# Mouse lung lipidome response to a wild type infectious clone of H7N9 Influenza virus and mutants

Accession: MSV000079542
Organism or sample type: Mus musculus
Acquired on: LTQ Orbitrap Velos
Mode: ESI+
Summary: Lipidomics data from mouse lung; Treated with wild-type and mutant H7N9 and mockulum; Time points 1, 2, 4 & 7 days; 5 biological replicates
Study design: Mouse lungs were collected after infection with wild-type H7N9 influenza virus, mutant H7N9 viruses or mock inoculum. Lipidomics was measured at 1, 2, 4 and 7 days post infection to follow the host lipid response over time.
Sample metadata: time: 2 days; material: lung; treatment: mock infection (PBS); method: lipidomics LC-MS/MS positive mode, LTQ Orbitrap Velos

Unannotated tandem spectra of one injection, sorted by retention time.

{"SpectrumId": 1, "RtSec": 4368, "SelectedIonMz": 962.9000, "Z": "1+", "data": [[945.970, 75], [689.704, 77], [688.746, 48], [687.728, 12], [663.725, 100], [662.704, 87], [661.683, 54], [660.723, 23], [635.761, 10], [634.641, 9], [607.628, 18], [606.606, 21], [605.630, 22], [604.633, 17], [579.658, 51], [578.597, 59], [577.625, 26], [311.332, 9]]}

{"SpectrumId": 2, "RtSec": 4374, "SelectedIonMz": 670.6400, "data": [[653.600, 52], [652.653, 100], [635.540, 18], [634.779, 9], [625.565, 18], [612.476, 17], [610.532, 10], [607.567, 12], [589.512, 8], [573.507, 12], [571.515, 8], [555.478, 7], [535.411, 12], [482.441, 15], [425.422, 8], [414.413, 12], [355.204, 9], [303.253, 9]]}

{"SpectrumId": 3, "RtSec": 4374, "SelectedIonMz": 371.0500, "data": [[355.097, 59], [328.987, 100], [288.271, 44], [274.207, 38], [260.263, 39], [259.297, 43], [258.249, 36], [244.203, 64], [243.260, 30], [234.211, 35], [233.222, 24], [230.279, 24], [216.176, 30], [204.165, 34], [189.244, 27], [161.113, 33], [147.050, 24], [135.083, 30]]}

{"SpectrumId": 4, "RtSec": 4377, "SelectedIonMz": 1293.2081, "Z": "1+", "data": [[1276.547, 100], [1275.303, 17], [1264.090, 10], [1258.281, 26], [1252.472, 11], [1248.448, 20], [1234.319, 66], [1231.327, 12], [1164.117, 14], [1162.351, 12], [1145.172, 15], [1085.008, 17], [1082.826, 14], [1063.428, 9], [1043.031, 36], [1041.992, 44], [1041.017, 20], [1040.004, 24]]}

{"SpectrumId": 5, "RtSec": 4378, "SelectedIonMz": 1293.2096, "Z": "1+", "data": [[1276.328, 9], [1275.508, 100], [1274.904, 61], [1258.270, 12], [1250.189, 18], [1248.963, 13], [1247.364, 10], [1239.334, 8], [1238.213, 10], [1235.114, 15], [1233.228, 45], [1219.406, 12], [1204.745, 10], [1081.789, 12], [1041.882, 58], [1040.006, 23], [1036.815, 10], [571.466, 8]]}

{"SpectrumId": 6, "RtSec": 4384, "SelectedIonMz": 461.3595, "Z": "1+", "data": [[443.332, 23], [321.225, 30], [307.147, 36], [303.055, 85], [289.037, 100], [155.067, 51], [149.003, 9], [141.060, 58], [113.141, 6], [99.078, 34], [85.117, 21]]}

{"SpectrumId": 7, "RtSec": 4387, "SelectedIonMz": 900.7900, "data": [[883.912, 59], [883.172, 8], [865.872, 7], [603.622, 39], [601.611, 100], [599.596, 6]]}

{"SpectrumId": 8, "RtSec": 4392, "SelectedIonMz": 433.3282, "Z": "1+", "data": [[416.309, 6], [415.312, 14], [322.903, 23], [320.895, 33], [318.913, 4], [307.148, 23], [293.137, 29], [289.066, 100], [275.064, 89], [148.939, 16], [141.078, 63], [127.012, 56], [99.094, 16], [85.095, 28]]}

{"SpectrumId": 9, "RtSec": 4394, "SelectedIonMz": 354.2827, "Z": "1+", "data": [[337.228, 33], [336.345, 7], [175.037, 73], [103.035, 100]]}

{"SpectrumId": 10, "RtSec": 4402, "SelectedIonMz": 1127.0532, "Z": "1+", "data": [[1111.219, 79], [1110.295, 100], [1109.592, 22], [1093.628, 11], [1092.076, 13], [1091.279, 11], [1083.185, 10], [1070.302, 11], [1068.002, 26], [1065.827, 9], [857.800, 9], [808.934, 12], [601.111, 10], [503.287, 8], [429.104, 26], [355.061, 20], [280.980, 10], [231.274, 9]]}

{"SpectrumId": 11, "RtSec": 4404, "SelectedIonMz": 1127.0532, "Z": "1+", "data": [[1110.204, 51], [1109.240, 100], [1108.492, 24], [1095.307, 5], [1091.484, 17], [1082.509, 9], [1081.422, 7], [1069.143, 6], [1068.086, 5], [1067.408, 11], [1066.330, 8], [1065.173, 6], [1064.226, 6], [1053.219, 8], [1051.304, 7], [936.013, 8], [854.005, 5], [663.031, 6]]}

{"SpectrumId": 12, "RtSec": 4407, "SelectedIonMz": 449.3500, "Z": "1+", "data": [[433.160, 8], [432.362, 14], [431.397, 62], [413.447, 9], [391.265, 11], [389.263, 8], [309.191, 34], [308.169, 33], [307.260, 7], [291.146, 100], [290.165, 95], [289.159, 42], [149.024, 6], [143.096, 16], [142.081, 59], [141.089, 78], [99.131, 21], [85.060, 23]]}

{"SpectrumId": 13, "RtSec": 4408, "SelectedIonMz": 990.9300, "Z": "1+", "data": [[974.021, 39], [972.975, 6], [717.739, 15], [716.770, 11], [693.746, 9], [692.843, 6], [691.729, 100], [690.743, 70], [689.727, 44], [688.753, 19], [607.618, 13], [606.639, 16], [605.628, 46], [604.607, 41], [603.631, 14], [579.582, 7], [578.630, 11], [577.572, 10]]}

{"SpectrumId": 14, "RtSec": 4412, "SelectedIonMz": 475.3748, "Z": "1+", "data": [[458.395, 16], [457.421, 67], [439.329, 7], [419.261, 100], [418.410, 8], [417.339, 11], [363.287, 14], [335.324, 13], [321.284, 14], [317.312, 15], [307.178, 17], [303.202, 20], [289.208, 33], [239.064, 13], [238.111, 14], [237.036, 8], [169.077, 17], [141.048, 19]]}

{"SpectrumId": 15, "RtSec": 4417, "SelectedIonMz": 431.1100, "data": [[361.024, 6], [320.917, 9], [318.920, 5], [210.949, 20], [208.952, 40], [98.984, 100]]}

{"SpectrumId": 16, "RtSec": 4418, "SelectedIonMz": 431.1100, "data": [[414.247, 6], [413.297, 25], [412.415, 8], [371.021, 9], [343.123, 17], [321.948, 4], [320.938, 100], [320.009, 5], [318.921, 42], [237.078, 99], [210.959, 6], [208.917, 11]]}

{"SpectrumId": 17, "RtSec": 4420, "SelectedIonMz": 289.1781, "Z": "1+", "data": [[272.178, 31], [271.145, 100], [253.197, 9], [247.221, 12], [246.112, 10], [245.089, 6], [243.179, 11], [233.199, 5], [230.114, 6], [229.004, 39], [228.170, 12], [227.195, 18], [205.138, 6], [191.166, 9], [173.171, 5], [163.072, 8], [137.178, 5], [106.055, 45]]}

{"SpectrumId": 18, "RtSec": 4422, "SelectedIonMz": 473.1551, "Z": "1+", "data": [[417.217, 8], [361.155, 5], [237.082, 38], [195.035, 100], [116.967, 20], [103.075, 7]]}

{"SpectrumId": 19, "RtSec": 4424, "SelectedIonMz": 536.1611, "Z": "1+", "data": [[415.035, 36], [359.027, 14], [344.975, 24], [341.017, 10], [326.964, 6], [299.060, 100], [281.050, 72], [239.093, 6], [223.062, 10], [221.083, 11], [167.054, 12], [149.044, 53], [147.065, 4], [100.112, 15]]}

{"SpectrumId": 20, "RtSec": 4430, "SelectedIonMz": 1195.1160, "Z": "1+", "data": [[1178.330, 100], [1177.458, 39], [1176.431, 12], [1159.354, 5], [1149.425, 4], [1137.311, 6], [1135.242, 8], [1134.185, 5], [1028.133, 4], [953.993, 4], [755.969, 5], [685.921, 4], [617.747, 5], [599.710, 4], [505.419, 4], [463.458, 10], [415.462, 4], [341.361, 4]]}

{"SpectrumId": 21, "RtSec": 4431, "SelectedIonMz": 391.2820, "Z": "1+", "data": [[373.305, 11], [279.113, 94], [260.978, 21], [167.000, 19], [148.991, 100], [113.127, 31]]}

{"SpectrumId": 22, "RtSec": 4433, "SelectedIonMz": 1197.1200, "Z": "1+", "data": [[1181.222, 11], [1180.188, 100], [1179.229, 73], [1178.293, 10], [1167.998, 5], [1162.356, 7], [1161.493, 8], [1151.268, 6], [1137.277, 6], [1136.498, 8], [1135.267, 6], [1133.910, 6], [974.000, 6], [941.024, 6], [939.969, 6], [736.851, 6], [586.518, 6], [478.479, 7]]}

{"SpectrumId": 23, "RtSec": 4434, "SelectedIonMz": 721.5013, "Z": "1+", "data": [[704.727, 29], [703.735, 100], [702.921, 21], [686.816, 7], [685.774, 14], [675.703, 7], [665.581, 12], [663.611, 18], [662.367, 10], [661.515, 50], [658.342, 8], [647.411, 11], [633.544, 8], [604.496, 7], [595.350, 8], [580.379, 7], [255.134, 7], [184.059, 9]]}

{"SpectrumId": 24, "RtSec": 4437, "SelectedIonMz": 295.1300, "data": [[278.214, 5], [277.216, 100], [267.311, 7], [259.326, 16], [253.160, 6], [249.268, 7], [239.216, 4], [237.115, 38], [235.175, 13], [179.200, 6], [177.107, 5], [157.144, 5], [149.194, 8], [137.089, 7], [123.110, 7], [109.099, 5]]}

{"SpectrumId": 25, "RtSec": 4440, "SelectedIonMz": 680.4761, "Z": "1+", "data": [[663.515, 22], [662.501, 100], [645.654, 6], [624.465, 32], [622.473, 6], [620.628, 6], [617.650, 7], [608.557, 5], [606.630, 6], [599.514, 5], [568.442, 5]]}

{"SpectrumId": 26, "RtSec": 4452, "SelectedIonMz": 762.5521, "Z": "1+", "data": [[607.387, 9], [551.325, 16], [495.263, 10], [184.072, 66], [100.112, 100]]}

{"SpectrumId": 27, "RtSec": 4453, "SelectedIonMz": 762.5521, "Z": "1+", "data": [[745.793, 10], [744.754, 20], [663.489, 100], [607.425, 9], [184.001, 15]]}

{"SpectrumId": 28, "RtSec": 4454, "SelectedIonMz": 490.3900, "data": [[481.699, 11], [473.377, 64], [472.403, 100], [471.459, 14], [455.351, 29], [454.355, 16], [448.424, 7], [445.306, 68], [444.463, 11], [439.404, 9], [434.410, 8], [432.396, 11], [430.520, 21], [427.285, 30], [409.308, 11], [391.320, 89], [255.144, 10], [151.054, 8]]}

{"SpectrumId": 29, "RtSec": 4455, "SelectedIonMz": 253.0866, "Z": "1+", "data": [[211.151, 4], [211.030, 14], [195.100, 4], [168.983, 100], [150.973, 7], [132.962, 23], [126.936, 16], [123.080, 5], [116.967, 10], [108.926, 87], [100.112, 9], [95.085, 4]]}

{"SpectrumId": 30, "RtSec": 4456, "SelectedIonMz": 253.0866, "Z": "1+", "data": [[235.199, 62], [217.104, 10], [210.934, 100], [207.110, 7], [197.130, 8], [195.038, 14], [192.992, 15], [169.029, 10]]}

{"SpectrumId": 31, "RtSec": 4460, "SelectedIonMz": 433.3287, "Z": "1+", "data": [[416.308, 5], [415.286, 16], [322.849, 22], [320.854, 35], [307.153, 22], [293.105, 28], [289.055, 100], [275.048, 97], [148.946, 19], [141.008, 58], [127.052, 51], [99.042, 15], [85.102, 27]]}

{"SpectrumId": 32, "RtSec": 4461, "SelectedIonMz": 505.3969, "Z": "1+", "data": [[496.883, 12], [488.412, 22], [487.477, 100], [486.660, 8], [470.522, 6], [469.464, 14], [460.357, 12], [448.250, 6], [447.207, 14], [445.452, 10], [442.365, 5], [429.377, 5], [417.412, 4], [405.463, 5], [393.453, 6], [283.166, 6], [281.245, 7], [174.175, 4]]}

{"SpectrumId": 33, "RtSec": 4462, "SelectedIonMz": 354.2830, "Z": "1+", "data": [[337.245, 31], [336.385, 7], [175.080, 69], [103.062, 100]]}

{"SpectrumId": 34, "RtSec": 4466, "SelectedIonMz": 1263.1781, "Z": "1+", "data": [[1246.277, 100], [1245.450, 11], [1244.301, 6], [1232.984, 5], [1164.353, 6], [1105.293, 4], [1096.034, 5], [1022.168, 6], [986.166, 5], [939.989, 5], [817.882, 8], [613.701, 4], [599.649, 6], [545.537, 6], [475.439, 9], [463.431, 5], [421.359, 5], [313.254, 4]]}

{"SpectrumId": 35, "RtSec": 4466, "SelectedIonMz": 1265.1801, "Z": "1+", "data": [[1248.303, 100], [1247.449, 33], [1246.566, 12], [1205.440, 5], [887.848, 5], [463.535, 5]]}

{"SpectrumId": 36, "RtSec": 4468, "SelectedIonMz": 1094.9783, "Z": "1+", "data": [[1078.184, 42], [1077.174, 100], [1076.169, 41], [1067.200, 11], [1060.126, 6], [1059.131, 11], [1039.101, 5], [1038.071, 5], [1037.283, 8], [1036.553, 6], [1035.442, 19], [983.149, 6], [965.981, 5], [773.863, 7], [686.918, 6], [603.594, 6], [545.066, 4], [287.281, 5]]}

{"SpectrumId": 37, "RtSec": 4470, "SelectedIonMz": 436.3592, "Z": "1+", "data": [[419.290, 7], [418.338, 22], [417.382, 6], [391.229, 100], [324.927, 6], [100.094, 47]]}

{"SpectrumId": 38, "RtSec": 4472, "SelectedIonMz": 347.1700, "data": [[330.149, 38], [329.218, 100], [319.310, 7], [305.161, 16], [302.151, 10], [301.313, 6], [291.181, 7], [290.218, 7], [289.128, 16], [287.250, 10], [263.174, 6], [237.060, 17], [231.251, 6], [221.176, 6], [218.948, 10], [179.092, 6], [165.216, 6], [151.059, 10]]}

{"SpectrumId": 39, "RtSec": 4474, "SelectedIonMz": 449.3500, "data": [[433.092, 9], [432.236, 11], [431.335, 75], [430.500, 10], [413.352, 12], [391.304, 10], [389.217, 11], [309.169, 33], [308.222, 27], [291.104, 100], [290.121, 90], [289.102, 38], [143.082, 15], [142.086, 60], [141.101, 85], [100.091, 12], [99.105, 22], [85.069, 24]]}

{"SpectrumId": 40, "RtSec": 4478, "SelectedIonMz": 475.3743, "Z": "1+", "data": [[458.317, 12], [457.393, 63], [419.183, 100], [417.441, 8], [363.149, 11], [321.263, 8], [317.157, 17], [307.196, 12], [303.109, 16], [289.066, 26], [239.142, 8], [238.016, 14], [237.092, 7], [169.189, 9], [155.082, 9], [149.005, 7], [141.138, 15], [99.104, 12]]}

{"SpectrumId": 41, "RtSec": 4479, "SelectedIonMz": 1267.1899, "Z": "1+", "data": [[1250.439, 46], [1249.375, 100], [1248.433, 10], [1232.451, 10], [1222.246, 14], [1207.174, 10], [1205.511, 9], [1204.317, 7], [1148.882, 6], [1038.008, 7], [975.068, 11], [951.832, 6], [949.191, 6], [776.561, 12], [775.610, 7], [770.798, 7], [698.083, 7], [593.747, 8]]}

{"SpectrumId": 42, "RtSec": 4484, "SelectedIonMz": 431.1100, "data": [[361.023, 5], [320.917, 7], [210.949, 19], [208.952, 40], [98.984, 100]]}

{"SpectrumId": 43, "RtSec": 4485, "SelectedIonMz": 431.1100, "data": [[414.328, 6], [413.305, 25], [412.342, 6], [385.439, 4], [371.255, 6], [343.068, 16], [321.948, 4], [320.962, 100], [319.826, 4], [318.944, 51], [307.279, 4], [237.056, 76], [210.970, 4], [208.982, 10]]}

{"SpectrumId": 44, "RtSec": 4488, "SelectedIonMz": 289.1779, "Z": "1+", "data": [[272.218, 27], [271.186, 100], [261.304, 7], [247.277, 14], [246.146, 6], [243.227, 6], [233.248, 11], [231.157, 7], [230.042, 7], [229.045, 41], [227.180, 11], [207.088, 4], [191.199, 7], [151.088, 6], [149.162, 6], [137.112, 6], [106.144, 58], [88.097, 8]]}

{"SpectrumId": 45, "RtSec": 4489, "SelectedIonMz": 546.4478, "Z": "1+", "data": [[529.429, 27], [528.479, 20], [511.393, 5], [447.341, 100]]}

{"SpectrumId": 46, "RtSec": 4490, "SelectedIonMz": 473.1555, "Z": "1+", "data": [[417.217, 6], [237.081, 37], [195.035, 100], [116.967, 16], [103.075, 7]]}

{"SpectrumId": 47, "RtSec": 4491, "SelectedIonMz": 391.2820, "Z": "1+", "data": [[373.332, 14], [279.115, 100], [261.088, 23], [166.997, 23], [149.012, 100], [113.136, 34]]}

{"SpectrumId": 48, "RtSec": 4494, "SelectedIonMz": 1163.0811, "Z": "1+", "data": [[1145.388, 4], [918.011, 8], [889.975, 83], [861.938, 100]]}

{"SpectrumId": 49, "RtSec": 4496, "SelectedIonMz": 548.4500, "data": [[531.393, 48], [530.486, 100], [529.615, 11], [513.331, 14], [512.483, 9], [504.467, 7], [503.206, 12], [493.410, 11], [490.582, 6], [488.356, 21], [475.490, 9], [474.426, 6], [461.331, 6], [449.366, 43], [448.356, 11], [418.171, 11], [416.798, 7], [305.196, 12]]}

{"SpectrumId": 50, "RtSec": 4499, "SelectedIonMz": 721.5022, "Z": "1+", "data": [[704.705, 28], [703.719, 100], [702.986, 30], [685.685, 11], [676.873, 9], [665.515, 13], [664.615, 8], [663.606, 12], [662.615, 6], [661.617, 54], [633.549, 7], [622.520, 6], [597.597, 7], [595.516, 8], [531.492, 8], [479.403, 7], [423.124, 6], [184.210, 11]]}

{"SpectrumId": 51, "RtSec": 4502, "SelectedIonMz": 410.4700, "data": [[393.294, 37], [392.349, 100], [375.364, 6], [374.396, 11], [369.049, 13], [365.418, 9], [352.239, 5], [351.371, 11], [350.289, 18], [217.078, 17], [164.200, 5], [123.088, 8], [100.130, 15], [99.108, 5]]}

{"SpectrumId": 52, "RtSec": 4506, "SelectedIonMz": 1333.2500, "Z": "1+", "data": [[1316.376, 100], [1315.747, 74], [1314.620, 20], [1288.594, 7], [1273.391, 10], [1229.321, 8], [1159.117, 5], [1138.141, 5], [1070.173, 5], [1056.056, 8], [862.671, 7], [751.969, 5], [682.770, 6], [614.584, 5], [502.348, 4], [416.443, 4], [384.456, 4], [285.188, 5]]}

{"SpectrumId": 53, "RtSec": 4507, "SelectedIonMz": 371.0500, "data": [[355.835, 5], [355.017, 100], [353.182, 24], [352.323, 10], [328.974, 71], [310.928, 10], [294.954, 8], [259.090, 39], [241.050, 13], [194.952, 15], [146.910, 9], [128.967, 10]]}

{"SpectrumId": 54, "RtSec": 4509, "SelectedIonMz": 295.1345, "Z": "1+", "data": [[277.218, 100], [259.212, 13], [253.228, 6], [249.148, 5], [237.094, 39], [235.210, 11], [221.208, 6], [207.153, 6], [179.132, 5], [149.072, 9], [137.123, 5], [123.065, 12], [99.106, 5]]}

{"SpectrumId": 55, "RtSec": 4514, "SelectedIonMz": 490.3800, "data": [[481.723, 6], [473.404, 41], [472.361, 100], [455.309, 14], [454.252, 6], [445.432, 41], [434.436, 5], [433.373, 5], [432.247, 16], [431.354, 7], [430.389, 14], [427.270, 10], [414.335, 5], [403.092, 5], [391.247, 67], [360.143, 9], [297.311, 6], [169.139, 6]]}

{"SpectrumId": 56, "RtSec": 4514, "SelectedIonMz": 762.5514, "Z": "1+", "data": [[607.387, 11], [551.325, 14], [495.263, 10], [184.072, 66], [100.112, 100]]}

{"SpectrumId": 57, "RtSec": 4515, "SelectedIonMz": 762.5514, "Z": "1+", "data": [[745.847, 8], [744.748, 12], [663.496, 100], [607.504, 11], [184.003, 13]]}

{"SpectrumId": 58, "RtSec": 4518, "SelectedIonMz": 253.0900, "data": [[211.030, 21], [195.035, 5], [168.983, 100], [150.973, 4], [132.962, 14], [126.936, 11], [116.967, 5], [108.926, 44], [100.112, 6]]}

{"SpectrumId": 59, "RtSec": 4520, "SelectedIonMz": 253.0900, "data": [[236.152, 4], [235.174, 50], [217.096, 13], [211.007, 100], [210.177, 4], [207.090, 7], [197.056, 5], [195.110, 16], [192.997, 18], [168.958, 6]]}

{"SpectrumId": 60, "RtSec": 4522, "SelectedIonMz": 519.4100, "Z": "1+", "data": [[502.435, 19], [501.467, 100], [500.661, 9], [484.383, 4], [483.393, 6], [474.391, 10], [461.382, 9], [459.465, 14], [445.330, 7], [443.422, 5], [420.324, 10], [403.404, 5], [281.107, 5], [255.193, 6], [151.163, 4]]}
